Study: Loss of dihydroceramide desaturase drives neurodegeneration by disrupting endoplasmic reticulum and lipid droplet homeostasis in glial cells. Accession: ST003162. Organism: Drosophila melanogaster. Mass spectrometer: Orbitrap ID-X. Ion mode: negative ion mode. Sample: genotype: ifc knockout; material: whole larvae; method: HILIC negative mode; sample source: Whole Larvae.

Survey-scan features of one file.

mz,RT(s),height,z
202.085,5,1.2e4,-
178.051,9,8.6e4,-
96.960,9,5.4e4,-
99.926,9,2.7e4,-
134.895,9,2.2e4,-
213.056,9,1.3e4,-
96.970,10,5.5e4,-
110.940,10,5.2e4,-
130.931,10,3.6e4,-
121.041,10,2.7e4,-
114.056,10,2.6e4,-
121.029,10,1.9e4,-
78.959,10,1.8e4,-
130.041,10,1.8e4,-
280.265,10,1.5e4,-
132.929,10,1.4e4,-
91.022,10,1.6e5,-
76.970,10,8.0e4,-
95.980,10,5.1e4,-
112.052,10,3.7e4,-
90.010,10,3.6e4,-
96.977,10,3.5e4,-
195.906,10,1.2e4,-
128.035,11,1.1e5,-
137.941,11,9.4e4,1
143.108,11,9.0e4,-
141.021,11,4.2e4,-
178.051,11,8.9e4,1
157.123,11,5.5e4,-
74.025,11,2.4e4,-
143.108,12,8.5e4,-
103.040,13,3.7e4,-
119.025,14,3.9e4,-
130.087,14,3.8e4,-
157.052,14,2.4e4,-
111.020,14,1.6e4,-
178.051,15,9.6e4,-
194.906,15,8.4e4,-
112.052,15,5.2e4,-
95.980,15,4.9e4,-
107.025,15,2.8e4,-
118.051,15,1.7e4,-
130.041,15,1.7e4,-
272.884,15,1.2e4,-
137.940,15,1.1e5,-
109.942,15,3.0e4,-
89.024,15,2.4e4,-
114.936,16,3.2e4,-
116.929,17,1.1e5,-
121.041,17,3.4e4,-
110.940,17,5.7e4,-
74.025,18,2.4e4,-
130.087,19,4.2e4,-
128.035,19,1.2e5,-
178.051,19,9.6e4,-
103.040,19,3.9e4,-
141.021,19,3.7e4,-
107.025,19,2.9e4,-
112.052,20,5.5e4,-
89.024,20,2.7e4,-
130.041,20,1.8e4,-
88.004,20,1.7e4,-
118.051,20,1.6e4,-
137.940,21,9.5e4,-
141.021,21,4.1e4,-
109.942,21,2.7e4,-
116.072,21,1.6e4,-
178.051,24,9.5e4,-
112.052,24,5.5e4,-
130.087,24,4.3e4,-
141.021,24,4.0e4,-
121.041,24,3.4e4,-
110.940,26,6.0e4,-
103.040,26,3.8e4,-
118.051,26,1.7e4,-
121.041,27,3.3e4,-
112.052,28,5.6e4,-
103.040,28,4.0e4,-
121.041,28,3.5e4,-
114.936,29,3.5e4,-
130.087,31,4.1e4,-
103.040,31,4.1e4,-
141.021,31,4.1e4,-
107.025,32,2.9e4,-
137.941,32,8.2e4,-
112.052,32,5.7e4,-
258.921,32,1.4e4,-
76.970,33,5.6e4,-
95.980,33,4.0e4,-
112.986,33,2.4e4,-
154.947,33,2.0e4,-
110.940,34,5.7e4,-
130.041,34,1.9e4,-
141.021,35,4.5e4,-
98.025,35,3.0e4,-
172.958,35,2.1e4,-
112.052,35,5.6e4,-
87.009,35,1.4e4,-
94.982,36,1.8e4,1
95.980,37,4.2e4,-
114.936,37,3.6e4,-
89.024,37,3.1e4,-
141.030,41,1.5e4,-
103.040,42,4.3e4,-
110.940,43,6.7e4,-
129.092,43,3.5e4,-
128.035,43,1.5e5,-
97.041,43,7.7e4,-
108.020,43,2.3e4,-
91.022,44,1.4e5,-
112.052,44,8.0e4,-
82.030,44,2.1e4,-
153.023,44,1.9e4,-
132.020,44,1.6e4,-
166.054,44,1.0e5,-
99.020,44,8.2e4,-
92.025,44,5.5e4,-
130.087,44,4.9e4,-
119.025,44,4.9e4,-
90.010,44,4.4e4,1
114.936,44,3.8e4,-
107.025,44,3.6e4,-
138.031,44,3.2e4,-
684.957,44,3.0e4,-
157.052,44,2.8e4,-
159.031,44,2.6e4,1
671.951,44,2.6e4,2
114.020,44,2.2e4,-
83.025,45,1.3e5,-
103.040,45,5.7e4,-
74.025,45,4.2e4,-
113.036,45,3.1e4,-
181.052,45,1.5e4,-
121.029,45,1.4e4,-
88.040,45,1.1e5,-
98.025,45,3.8e4,-
697.464,45,3.5e4,2
87.009,45,1.6e4,-
553.342,46,1.6e5,2
566.349,46,1.4e5,2
136.943,46,1.1e5,1
579.357,46,6.2e4,2
116.025,46,5.5e4,-
671.448,46,3.4e4,-
684.959,46,2.9e4,2
462.257,46,2.8e4,2
710.472,46,2.0e4,2
592.365,46,1.8e4,2
112.004,46,1.8e4,-
897.494,46,1.7e4,1
871.475,46,1.6e4,-
171.068,46,1.6e4,-
101.024,46,1.6e4,-
123.902,46,1.5e4,-
96.009,46,1.5e4,-
169.098,46,1.4e4,-
144.020,46,1.2e4,-
171.031,46,1.2e4,-
744.491,46,3.3e4,-
463.264,46,1.8e4,-
584.371,46,1.2e4,-
293.180,47,7.6e4,-
773.536,47,4.8e4,1
774.534,47,1.5e4,-
133.041,47,1.5e4,-
128.035,47,1.8e5,-
91.030,47,1.0e5,-
717.474,47,9.8e4,1
461.249,47,8.1e4,2
611.399,47,4.6e4,1
155.002,47,3.7e4,-
337.205,47,2.4e4,-
120.057,47,2.0e4,-
321.210,47,1.4e4,-
255.088,47,1.3e4,-
448.241,48,1.8e5,2
307.195,48,1.5e5,1
719.488,48,1.5e5,1
717.471,48,1.4e5,1
743.488,48,1.1e5,1
327.290,48,9.8e4,1
239.068,48,8.6e4,-
747.518,48,8.3e4,1
297.153,48,7.8e4,1
527.306,48,6.8e4,-
473.283,48,6.7e4,1
555.336,48,6.3e4,1
566.851,48,6.0e4,-
769.504,48,5.2e4,1
95.980,48,5.2e4,-
121.041,48,5.0e4,-
89.024,48,4.7e4,-
279.164,48,4.4e4,-
112.986,48,4.4e4,-
74.025,48,4.2e4,-
760.513,48,4.1e4,-
691.456,48,4.1e4,-
355.321,48,3.5e4,-
374.270,48,3.2e4,-
609.384,48,2.8e4,1
583.368,48,2.7e4,-
390.265,48,2.4e4,-
309.174,48,2.4e4,-
435.957,48,2.3e4,-
330.210,48,2.2e4,-
741.474,48,2.1e4,-
151.040,48,1.9e4,-
102.056,48,1.9e4,-
340.285,48,1.9e4,-
313.275,48,1.9e4,-
393.263,48,1.8e4,-
117.019,48,1.5e4,-
653.300,48,1.5e4,-
447.234,48,1.4e4,-
74.991,48,1.3e4,-
137.036,48,1.3e4,-
87.045,48,1.3e4,-
589.386,48,1.3e4,-
381.232,48,1.3e4,-
832.507,48,1.3e5,-
248.080,48,1.0e5,-
771.520,48,8.1e4,-
351.221,48,3.1e4,-
358.241,48,2.4e4,-
587.373,48,2.1e4,-
275.169,48,2.1e4,-
300.262,48,1.9e4,-
388.249,48,1.8e4,-
285.243,48,1.7e4,-
248.974,48,1.6e4,-
244.138,48,3.3e4,-
109.041,48,2.2e4,-
785.519,49,1.2e5,-
255.226,49,8.9e4,-
447.134,49,3.0e4,-
236.105,50,9.3e4,-
221.155,50,7.5e4,-
239.129,50,7.4e4,-
205.143,50,7.1e4,-
278.221,50,7.1e4,-
309.280,50,6.9e4,-
392.761,50,5.9e4,-
720.493,50,5.3e4,-
202.092,50,1.0e5,-
829.488,50,8.2e4,1
339.326,50,5.6e4,-
202.166,50,5.4e4,-
730.467,50,5.2e4,-
777.456,51,4.2e4,-
410.291,51,1.9e5,-
297.243,51,1.8e5,-
269.212,51,1.6e5,-
187.134,51,1.5e5,-
271.228,51,1.5e5,-
368.244,51,1.3e5,-
364.260,51,1.2e5,-
267.233,51,1.2e5,-
251.202,51,1.1e5,-
759.499,51,1.1e5,-
299.259,51,1.0e5,-
408.275,51,1.0e5,-
198.114,51,9.9e4,-
685.463,51,8.1e4,-
298.239,51,7.7e4,-
782.500,51,7.3e4,-
381.251,51,6.3e4,-
725.499,51,5.3e4,-
202.050,51,1.5e5,-
297.280,51,1.1e5,-
788.537,51,1.0e5,-
186.041,52,1.7e5,-
297.231,52,1.1e5,-
683.451,52,9.4e4,-
184.626,52,8.3e4,-
208.179,52,7.8e4,-
183.619,52,1.5e5,-
202.053,52,1.4e5,-
243.197,52,1.4e5,-
202.093,52,1.3e5,-
202.101,52,1.3e5,-
169.124,52,1.3e5,-
254.104,52,1.1e5,-
183.139,52,7.9e4,-
226.218,52,7.3e4,-
270.252,52,6.3e4,-
102.056,52,6.3e4,-
268.119,52,5.5e4,-
85.558,52,4.8e4,-
836.535,52,4.3e4,-
285.207,52,4.0e4,-
201.992,53,1.3e5,-
202.097,53,1.3e5,-
202.062,53,1.2e5,-
155.108,53,1.1e5,-
270.208,53,7.2e4,-
146.046,53,1.8e5,-
213.150,53,1.5e5,-
202.090,53,1.5e5,-
156.067,53,1.3e5,-
114.056,53,7.7e4,-
370.260,53,6.9e4,-
184.098,53,5.5e4,-
181.160,54,1.6e5,-
697.466,54,1.3e5,-
290.117,54,1.2e5,-
242.104,54,7.7e4,-
295.215,54,5.7e4,-
215.165,54,1.5e5,-
178.622,54,7.3e4,-
186.114,54,5.9e4,-
657.433,54,5.4e4,-
112.986,54,1.1e5,-
182.046,54,8.0e4,-
283.216,54,3.9e4,-
259.192,55,1.9e5,-
145.087,55,5.9e4,-
162.595,55,1.4e5,-
141.092,55,8.4e4,-
294.208,55,4.8e4,-
202.104,55,2.0e4,-
136.943,56,1.4e5,-
164.104,56,1.1e5,-
312.182,56,6.5e4,-
141.021,56,5.8e4,-
96.977,56,3.9e4,-
202.094,56,3.5e4,-
177.092,56,2.8e4,-
231.160,56,1.2e5,-
860.542,56,6.9e4,-
524.302,56,3.2e4,-
109.942,56,3.0e4,-
496.268,56,2.8e4,-
571.290,57,1.5e5,1
242.176,57,9.9e4,-
317.126,57,6.5e4,-
142.051,57,4.4e4,-
118.051,57,3.7e4,-
201.150,57,3.7e4,-
520.270,57,3.5e4,-
330.134,57,3.1e4,-
130.095,57,2.6e4,-
257.176,57,1.3e5,1
716.522,57,9.9e4,-
116.025,57,5.9e4,-
229.156,57,5.6e4,-
121.041,57,4.7e4,-
197.107,57,4.6e4,-
543.259,57,3.6e4,-
175.093,57,3.3e4,-
413.194,57,1.9e4,-
686.475,57,1.5e5,-
740.523,57,1.5e5,-
202.108,57,1.2e5,-
171.103,57,9.9e4,-
173.082,57,8.2e4,-
128.084,57,6.2e4,-
171.012,57,5.2e4,-
110.940,57,4.8e4,-
286.166,57,4.3e4,-
183.103,57,4.0e4,-
199.134,57,2.6e4,-
85.066,57,2.1e4,-
174.060,57,2.0e4,-
167.108,57,1.9e4,-
202.072,58,1.6e5,-
132.075,58,4.4e4,-
199.098,58,2.6e4,-
129.031,58,2.0e4,-
215.129,58,1.3e4,-
742.540,58,1.6e5,1
174.086,58,3.6e4,-
710.478,58,3.0e4,-
330.203,58,1.6e4,-
79.391,58,1.5e4,-
274.039,58,1.2e4,-
157.087,59,1.2e5,-
130.087,59,7.0e4,-
97.041,59,7.0e4,-
172.098,59,7.0e4,-
169.098,59,2.1e4,-
153.092,59,1.5e4,-
206.082,59,1.3e4,-
741.529,59,8.2e4,-
127.076,59,6.7e4,-
116.080,59,4.3e4,-
165.056,59,3.5e4,-
413.240,59,2.0e4,-
267.081,59,1.8e4,-
740.526,60,1.7e5,1
738.510,60,8.1e4,1
743.546,60,6.2e4,1
196.099,60,4.8e4,-
543.261,60,3.1e4,-
501.417,60,2.0e4,-
79.391,60,1.6e4,-
401.240,60,1.2e4,-
716.525,60,1.8e5,1
660.461,60,1.4e5,1
567.427,60,1.4e5,1
165.041,60,1.4e5,-
